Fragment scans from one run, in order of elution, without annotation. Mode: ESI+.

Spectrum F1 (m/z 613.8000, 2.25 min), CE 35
strong (>30%): 356.686

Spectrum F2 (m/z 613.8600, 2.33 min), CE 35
strong (>30%): 452.095

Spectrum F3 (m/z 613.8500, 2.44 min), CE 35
strong (>30%): 537.742 303.381
medium (5-30%): 426.792

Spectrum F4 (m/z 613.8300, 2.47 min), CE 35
strong (>30%): 155.275 417.094

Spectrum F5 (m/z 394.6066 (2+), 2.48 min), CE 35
strong (>30%): 516.694 316.760

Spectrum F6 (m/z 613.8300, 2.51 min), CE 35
strong (>30%): 432.443 224.003

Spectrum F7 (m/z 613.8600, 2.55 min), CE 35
strong (>30%): 274.786

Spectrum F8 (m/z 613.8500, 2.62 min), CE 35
strong (>30%): 487.263 556.929

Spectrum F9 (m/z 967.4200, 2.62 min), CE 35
strong (>30%): 474.350

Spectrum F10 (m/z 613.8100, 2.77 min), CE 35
strong (>30%): 209.640

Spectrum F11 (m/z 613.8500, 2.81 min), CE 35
strong (>30%): 575.862

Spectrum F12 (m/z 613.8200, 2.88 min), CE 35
strong (>30%): 324.452

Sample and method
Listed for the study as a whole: food metagenome, blank sample
Acquired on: LTQ-FT (Thermo Fisher Scientific)
Run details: organism: food metagenome; food: Tofu
Title: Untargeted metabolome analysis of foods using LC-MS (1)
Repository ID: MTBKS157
